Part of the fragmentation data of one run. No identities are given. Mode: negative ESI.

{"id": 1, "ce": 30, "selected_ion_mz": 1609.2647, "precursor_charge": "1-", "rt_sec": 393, "MZ": [95.468, 283.265, 304.240, 333.281, 334.284, 480.483, 604.948, 617.977, 713.761, 713.949, 796.589, 797.594, 1262.506, 1595.381], "y": [94, 428, 626, 999, 222, 121, 114, 121, 143, 132, 227, 200, 132, 131]}

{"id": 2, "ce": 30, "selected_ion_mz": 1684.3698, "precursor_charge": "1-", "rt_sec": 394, "MZ": [70.588, 72.122, 78.958, 129.245, 168.042, 185.025, 232.600, 304.251, 469.080, 714.204, 790.094, 797.501, 797.656, 798.657, 1171.944, 1626.113], "y": [34, 34, 616, 38, 494, 38, 34, 257, 45, 68, 45, 58, 999, 859, 43, 40]}

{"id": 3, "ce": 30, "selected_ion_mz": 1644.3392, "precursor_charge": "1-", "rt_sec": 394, "MZ": [87.749, 88.617, 96.420, 101.934, 132.885, 149.604, 155.194, 163.447, 168.042, 208.002, 217.670, 229.392, 293.545, 304.240, 317.062, 364.908, 552.552, 792.900, 1614.767], "y": [164, 178, 190, 187, 184, 205, 169, 183, 222, 212, 196, 180, 200, 999, 212, 183, 194, 262, 239]}

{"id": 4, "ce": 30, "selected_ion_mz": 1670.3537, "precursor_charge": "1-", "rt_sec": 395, "MZ": [72.018, 78.958, 86.432, 122.826, 168.043, 223.973, 304.226, 304.269, 330.844, 714.188, 797.652, 798.662], "y": [95, 999, 112, 107, 806, 120, 251, 181, 118, 133, 947, 992]}

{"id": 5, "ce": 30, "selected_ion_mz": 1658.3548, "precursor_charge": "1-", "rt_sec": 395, "MZ": [78.958, 81.051, 94.546, 99.607, 166.171, 168.042, 287.198, 304.258, 549.331, 714.310, 771.639, 772.636, 797.654, 798.662, 832.179], "y": [936, 89, 85, 97, 103, 999, 94, 592, 91, 162, 641, 538, 561, 551, 105]}

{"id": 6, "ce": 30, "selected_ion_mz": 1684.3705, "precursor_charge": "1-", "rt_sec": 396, "MZ": [71.416, 78.958, 115.725, 120.642, 152.043, 152.379, 168.042, 221.478, 278.033, 304.243, 384.970, 422.000, 788.460, 797.660, 798.656, 910.655, 1528.511], "y": [96, 685, 97, 107, 119, 116, 659, 112, 113, 638, 115, 128, 115, 999, 731, 121, 111]}

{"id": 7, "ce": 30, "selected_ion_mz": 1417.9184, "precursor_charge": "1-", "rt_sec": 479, "MZ": [152.995, 253.217, 263.836, 279.234, 304.235, 304.268, 748.202, 827.423, 856.731, 1397.454, 1417.909], "y": [153, 833, 106, 999, 329, 114, 98, 171, 96, 103, 188]}

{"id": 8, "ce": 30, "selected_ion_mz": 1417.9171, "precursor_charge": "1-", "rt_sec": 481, "MZ": [72.107, 78.958, 152.995, 160.144, 227.204, 253.218, 279.233, 304.243, 353.205, 687.530, 706.822, 712.939, 1417.903], "y": [68, 68, 292, 65, 69, 381, 999, 375, 70, 80, 77, 134, 321]}

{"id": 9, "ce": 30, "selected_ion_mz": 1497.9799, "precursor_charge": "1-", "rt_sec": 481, "MZ": [70.909, 78.958, 127.896, 152.995, 279.233, 304.243, 309.809, 330.050, 392.123, 433.233, 574.685, 686.594, 711.562, 1327.177], "y": [89, 139, 89, 214, 999, 442, 90, 97, 103, 94, 93, 104, 129, 105]}

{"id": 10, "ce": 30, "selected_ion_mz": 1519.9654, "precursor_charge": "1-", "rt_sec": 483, "MZ": [110.229, 121.027, 123.739, 135.100, 279.233, 304.261, 466.990, 711.541, 825.268], "y": [144, 114, 132, 127, 999, 582, 130, 189, 148]}

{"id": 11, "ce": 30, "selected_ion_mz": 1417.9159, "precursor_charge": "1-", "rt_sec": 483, "MZ": [152.995, 243.201, 253.218, 279.234, 304.247, 974.446, 1417.903], "y": [201, 110, 223, 999, 504, 131, 209]}

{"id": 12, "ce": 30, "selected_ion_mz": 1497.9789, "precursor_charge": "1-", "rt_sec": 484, "MZ": [71.015, 78.958, 120.931, 152.995, 270.770, 279.233, 304.241, 329.249, 344.228, 412.668, 415.225, 433.234, 450.463, 458.168, 539.446, 549.542, 695.460, 745.479, 902.281, 1464.850], "y": [27, 305, 27, 385, 35, 999, 170, 52, 28, 30, 111, 44, 30, 30, 26, 27, 128, 118, 30, 30]}

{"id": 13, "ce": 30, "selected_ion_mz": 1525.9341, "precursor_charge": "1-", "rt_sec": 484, "MZ": [102.319, 273.159, 279.234, 304.243, 493.903, 600.545, 711.551], "y": [227, 185, 470, 999, 202, 215, 385]}

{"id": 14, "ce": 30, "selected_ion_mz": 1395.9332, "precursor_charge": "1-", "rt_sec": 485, "MZ": [78.958, 152.995, 165.998, 225.182, 227.202, 253.217, 279.233, 304.238, 415.226, 420.363, 431.410, 641.679, 643.439, 669.453, 695.465, 711.486, 743.546, 1395.930], "y": [413, 525, 56, 51, 252, 425, 999, 240, 103, 45, 46, 51, 94, 57, 75, 47, 43, 74]}

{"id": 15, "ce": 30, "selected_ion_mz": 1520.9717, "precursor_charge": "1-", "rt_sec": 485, "MZ": [88.208, 121.458, 137.512, 139.923, 152.995, 165.455, 165.508, 200.527, 207.761, 279.233, 304.229, 304.269, 325.676, 330.563, 427.291, 615.187, 698.400, 1131.629], "y": [267, 248, 218, 236, 282, 253, 219, 267, 232, 999, 706, 404, 241, 251, 292, 236, 286, 274]}

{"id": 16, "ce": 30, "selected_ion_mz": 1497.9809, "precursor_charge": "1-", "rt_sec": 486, "MZ": [78.958, 152.995, 191.067, 243.153, 268.201, 268.705, 279.233, 304.251, 394.344, 415.224, 454.453, 688.348, 695.461, 1189.292], "y": [253, 285, 37, 44, 38, 42, 999, 211, 34, 66, 39, 41, 135, 45]}

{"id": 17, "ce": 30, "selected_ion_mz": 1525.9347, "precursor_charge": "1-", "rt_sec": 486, "MZ": [102.759, 206.073, 279.233, 295.063, 304.254, 409.613, 1064.078, 1203.959], "y": [201, 218, 999, 236, 952, 231, 268, 233]}

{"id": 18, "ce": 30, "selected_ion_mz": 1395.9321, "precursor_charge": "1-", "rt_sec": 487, "MZ": [72.957, 72.970, 78.958, 152.994, 253.218, 256.827, 279.233, 304.257, 561.798, 713.330, 848.473, 1240.072], "y": [203, 195, 261, 702, 330, 204, 814, 999, 231, 289, 237, 256]}

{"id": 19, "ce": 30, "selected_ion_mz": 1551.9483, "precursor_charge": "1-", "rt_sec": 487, "MZ": [93.442, 117.378, 194.788, 211.060, 279.233, 304.248, 331.743, 711.456], "y": [232, 185, 230, 192, 990, 999, 182, 277]}

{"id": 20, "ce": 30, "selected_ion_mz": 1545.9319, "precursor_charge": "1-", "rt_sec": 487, "MZ": [85.579, 184.986, 218.041, 233.292, 246.329, 304.229, 421.819, 635.533, 826.312, 1327.587], "y": [450, 481, 472, 486, 461, 999, 510, 547, 603, 559]}

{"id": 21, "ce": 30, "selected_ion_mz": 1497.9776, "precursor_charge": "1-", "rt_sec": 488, "MZ": [78.958, 152.995, 160.890, 279.232, 279.804, 304.257, 346.350, 582.394, 675.996, 712.631, 758.715, 1153.937], "y": [250, 350, 146, 999, 170, 685, 141, 166, 158, 165, 162, 160]}

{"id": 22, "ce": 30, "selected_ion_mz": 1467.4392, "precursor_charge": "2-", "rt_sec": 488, "MZ": [122.205, 135.814, 155.068, 172.247, 188.387, 279.233, 304.231, 314.746, 420.601, 711.450], "y": [94, 88, 106, 87, 103, 999, 347, 100, 105, 146]}

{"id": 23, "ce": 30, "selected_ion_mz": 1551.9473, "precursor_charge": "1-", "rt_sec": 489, "MZ": [73.443, 78.621, 81.679, 110.205, 231.329, 233.725, 272.771, 277.219, 279.233, 304.264, 311.008, 329.230, 711.408, 755.171, 824.698, 857.698, 1236.160, 1365.518, 1469.945, 1543.395], "y": [140, 185, 152, 158, 185, 162, 175, 174, 999, 485, 192, 175, 236, 185, 174, 169, 166, 196, 276, 176]}

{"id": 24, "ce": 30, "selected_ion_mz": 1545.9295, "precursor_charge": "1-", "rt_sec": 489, "MZ": [74.371, 115.908, 116.461, 198.239, 288.922, 304.232, 365.403, 464.145, 549.336, 713.213, 718.259, 780.322, 929.415, 1284.100], "y": [221, 262, 265, 272, 382, 999, 276, 279, 292, 291, 272, 300, 363, 337]}

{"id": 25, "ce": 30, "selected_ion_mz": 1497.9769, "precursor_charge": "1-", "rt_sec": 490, "MZ": [78.958, 90.894, 99.950, 131.033, 149.021, 152.995, 279.234, 304.240, 340.992, 674.556, 712.601], "y": [179, 213, 171, 165, 171, 356, 812, 999, 174, 164, 273]}

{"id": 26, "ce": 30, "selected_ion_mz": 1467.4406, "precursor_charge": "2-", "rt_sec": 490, "MZ": [95.191, 110.520, 126.743, 160.199, 279.234, 304.228, 304.268, 365.319, 478.263, 724.671, 770.654, 1272.600, 1318.144, 1902.700], "y": [89, 114, 101, 98, 999, 260, 186, 125, 110, 98, 99, 108, 123, 115]}

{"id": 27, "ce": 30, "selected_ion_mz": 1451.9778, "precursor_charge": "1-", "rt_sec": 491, "MZ": [71.062, 78.958, 96.968, 128.092, 152.995, 153.998, 154.999, 175.090, 192.134, 279.233, 280.237, 281.240, 282.240, 304.231, 415.221, 416.228, 417.228, 676.368, 695.467, 696.471, 697.469, 698.476, 792.162, 913.982, 1110.389, 1451.963], "y": [33, 463, 43, 35, 598, 44, 46, 39, 38, 980, 999, 446, 42, 145, 54, 56, 44, 44, 39, 71, 232, 64, 53, 37, 43, 175]}

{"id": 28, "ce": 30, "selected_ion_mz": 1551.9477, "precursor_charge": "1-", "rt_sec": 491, "MZ": [71.879, 92.476, 152.994, 169.101, 235.077, 279.201, 279.233, 304.223, 304.265, 393.707, 417.637, 649.295, 711.488, 994.568], "y": [93, 77, 190, 90, 88, 100, 999, 205, 242, 97, 97, 104, 114, 103]}

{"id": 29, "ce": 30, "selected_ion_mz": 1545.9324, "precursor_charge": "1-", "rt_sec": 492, "MZ": [87.989, 252.742, 279.233, 288.922, 304.244, 711.407, 1092.795], "y": [191, 229, 269, 316, 999, 374, 232]}

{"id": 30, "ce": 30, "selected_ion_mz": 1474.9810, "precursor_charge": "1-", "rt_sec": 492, "MZ": [78.958, 152.994, 261.326, 279.233, 280.237, 282.130, 288.062, 304.251, 305.249, 312.842, 415.224, 642.420, 711.407, 1124.870, 1359.615, 1474.967], "y": [451, 510, 89, 999, 145, 79, 64, 363, 98, 72, 136, 70, 90, 83, 91, 92]}

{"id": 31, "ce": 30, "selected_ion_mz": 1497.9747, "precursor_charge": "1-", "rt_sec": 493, "MZ": [78.958, 135.988, 152.995, 279.233, 304.236, 305.248, 475.798, 711.444], "y": [202, 165, 574, 999, 735, 204, 201, 231]}

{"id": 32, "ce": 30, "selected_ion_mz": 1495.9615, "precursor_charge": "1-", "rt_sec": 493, "MZ": [78.958, 152.995, 231.043, 279.234, 304.227, 304.260, 305.249, 388.032, 711.440, 971.078, 1311.225, 1341.536, 1495.944], "y": [77, 138, 62, 999, 86, 186, 327, 64, 95, 65, 77, 70, 235]}

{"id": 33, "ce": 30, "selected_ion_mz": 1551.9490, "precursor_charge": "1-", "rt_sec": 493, "MZ": [72.985, 82.680, 125.374, 127.648, 152.994, 211.604, 224.477, 279.233, 304.241, 536.710, 540.254, 713.313, 1078.486, 1085.271, 1195.114, 1419.241], "y": [120, 140, 132, 141, 173, 163, 163, 999, 779, 137, 142, 176, 170, 140, 163, 159]}

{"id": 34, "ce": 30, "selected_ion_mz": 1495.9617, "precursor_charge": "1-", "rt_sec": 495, "MZ": [78.958, 152.995, 254.944, 279.204, 279.233, 304.243, 305.249, 310.970, 415.226, 853.443, 879.460, 1495.944], "y": [110, 246, 21, 24, 999, 84, 231, 20, 96, 63, 62, 93]}

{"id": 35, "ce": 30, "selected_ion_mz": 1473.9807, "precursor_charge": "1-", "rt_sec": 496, "MZ": [78.958, 96.968, 152.995, 279.233, 305.249, 415.226, 433.235, 441.241, 695.468, 721.481, 1473.988], "y": [298, 36, 365, 999, 220, 160, 56, 26, 119, 112, 57]}

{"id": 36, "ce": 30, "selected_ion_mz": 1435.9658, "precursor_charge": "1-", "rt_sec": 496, "MZ": [78.958, 152.995, 201.804, 267.233, 279.233, 304.253, 323.042, 415.225, 660.574, 711.378, 813.621], "y": [237, 488, 61, 306, 999, 304, 61, 122, 69, 77, 63]}

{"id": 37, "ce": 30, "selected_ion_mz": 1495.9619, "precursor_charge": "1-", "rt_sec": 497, "MZ": [78.958, 93.980, 110.973, 152.995, 171.794, 236.958, 254.071, 254.944, 279.233, 304.239, 305.249, 402.437, 415.227, 487.065, 696.432, 712.808, 853.437, 879.452, 1406.352, 1495.963], "y": [89, 24, 22, 230, 24, 26, 23, 28, 999, 150, 200, 26, 98, 26, 27, 31, 51, 85, 28, 142]}

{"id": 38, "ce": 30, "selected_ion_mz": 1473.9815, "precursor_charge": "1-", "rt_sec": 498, "MZ": [78.958, 96.969, 152.995, 279.233, 304.237, 305.249, 415.226, 433.234, 441.241, 695.466, 721.482, 1473.996], "y": [292, 33, 402, 999, 40, 256, 193, 76, 40, 123, 124, 68]}

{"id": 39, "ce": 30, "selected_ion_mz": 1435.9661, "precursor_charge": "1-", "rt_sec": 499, "MZ": [78.958, 107.907, 116.883, 152.995, 267.232, 279.233, 304.235, 415.228, 525.097, 683.467, 695.461, 712.652, 1435.969], "y": [303, 67, 58, 416, 220, 999, 295, 112, 67, 124, 251, 88, 112]}

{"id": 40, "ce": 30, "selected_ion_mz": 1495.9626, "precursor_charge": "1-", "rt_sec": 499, "MZ": [88.037, 108.137, 152.994, 182.065, 279.233, 304.229, 711.555, 712.787, 712.997], "y": [70, 56, 142, 72, 999, 217, 92, 76, 73]}

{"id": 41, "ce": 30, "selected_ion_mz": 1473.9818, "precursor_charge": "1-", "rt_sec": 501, "MZ": [78.958, 152.995, 253.220, 279.233, 281.250, 303.233, 304.231, 304.267, 305.248, 338.272, 415.226, 433.236, 695.468, 712.337, 721.480, 724.039, 1150.247, 1473.960], "y": [316, 437, 41, 999, 131, 64, 124, 53, 142, 30, 110, 34, 58, 43, 56, 33, 38, 65]}

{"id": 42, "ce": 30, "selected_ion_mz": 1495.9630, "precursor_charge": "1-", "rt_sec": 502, "MZ": [78.958, 152.995, 201.959, 235.051, 279.233, 281.248, 303.233, 304.232, 349.927, 421.334, 563.064, 565.295, 712.816], "y": [97, 458, 80, 103, 999, 206, 119, 357, 93, 94, 87, 91, 97]}

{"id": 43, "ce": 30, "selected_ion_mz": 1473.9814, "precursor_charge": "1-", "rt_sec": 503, "MZ": [78.958, 96.968, 152.995, 279.233, 279.269, 281.249, 303.233, 304.224, 304.265, 305.249, 415.226, 433.236, 439.225, 695.466, 697.480, 719.452, 1473.966], "y": [381, 50, 522, 999, 22, 283, 168, 27, 31, 55, 121, 57, 28, 24, 89, 97, 68]}

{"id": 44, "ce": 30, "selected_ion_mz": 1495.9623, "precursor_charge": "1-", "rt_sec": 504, "MZ": [78.958, 109.097, 152.995, 279.233, 281.248, 303.233, 304.246, 346.961, 711.481, 1495.941], "y": [65, 47, 223, 999, 286, 202, 252, 48, 75, 98]}

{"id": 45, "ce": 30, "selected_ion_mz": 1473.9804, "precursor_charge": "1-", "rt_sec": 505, "MZ": [78.958, 96.968, 152.995, 279.198, 279.233, 281.249, 303.232, 304.249, 305.250, 415.226, 417.241, 433.238, 439.222, 695.460, 697.482, 719.465, 721.487, 1473.974], "y": [367, 27, 511, 22, 999, 383, 159, 61, 51, 174, 27, 76, 22, 25, 97, 112, 22, 89]}

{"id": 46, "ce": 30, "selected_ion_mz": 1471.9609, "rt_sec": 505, "MZ": [89.886, 123.956, 152.995, 279.233, 281.249, 304.239, 317.778, 415.224, 417.234, 707.048, 711.435, 750.754, 783.436, 853.438, 1471.963], "y": [40, 36, 279, 999, 251, 142, 36, 53, 38, 35, 46, 35, 45, 52, 184]}

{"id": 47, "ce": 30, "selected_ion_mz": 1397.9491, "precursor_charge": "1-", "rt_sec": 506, "MZ": [70.074, 78.958, 152.995, 227.202, 253.217, 271.211, 279.233, 281.249, 287.747, 304.238, 315.916, 389.210, 415.227, 416.001, 643.442, 713.091, 767.078, 1368.612, 1397.945], "y": [90, 565, 796, 383, 416, 87, 999, 537, 97, 468, 103, 121, 90, 105, 124, 150, 96, 98, 198]}

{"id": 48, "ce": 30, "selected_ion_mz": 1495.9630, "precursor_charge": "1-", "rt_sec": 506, "MZ": [152.994, 180.814, 279.233, 281.249, 303.235, 304.222, 304.263, 388.236, 442.483, 507.394, 585.715, 1351.187], "y": [173, 112, 999, 246, 150, 216, 424, 111, 97, 105, 115, 121]}

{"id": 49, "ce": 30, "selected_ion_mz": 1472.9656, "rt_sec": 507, "MZ": [78.958, 152.995, 254.944, 279.233, 279.260, 280.236, 281.248, 282.252, 304.249, 415.224, 416.232, 854.443, 855.448, 1472.959], "y": [102, 254, 27, 999, 23, 244, 236, 60, 69, 69, 26, 20, 22, 167]}

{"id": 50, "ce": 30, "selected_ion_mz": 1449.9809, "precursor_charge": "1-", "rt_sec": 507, "MZ": [78.958, 96.968, 152.995, 279.233, 281.249, 415.226, 417.244, 433.236, 695.468, 697.482, 1449.984], "y": [272, 32, 380, 999, 204, 155, 22, 61, 102, 94, 60]}

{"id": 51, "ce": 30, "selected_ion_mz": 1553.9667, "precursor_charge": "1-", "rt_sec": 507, "MZ": [80.545, 89.495, 96.310, 105.855, 108.089, 124.208, 279.233, 304.223, 304.261, 418.739, 550.237, 609.165, 711.467, 1206.372, 1351.029], "y": [163, 152, 175, 196, 196, 205, 999, 393, 452, 204, 226, 181, 322, 184, 207]}

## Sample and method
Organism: Homo sapiens
Mass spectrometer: Thermo Q Exactive HF hybrid Orbitrap
Material: iPSC-derived cardiomyocytes
Time: 6 days
Genotype: HADHA knockout
Treatment: fatty acid supplementation
Mass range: highmz
Method: reversed phase C18, negative mode
Title: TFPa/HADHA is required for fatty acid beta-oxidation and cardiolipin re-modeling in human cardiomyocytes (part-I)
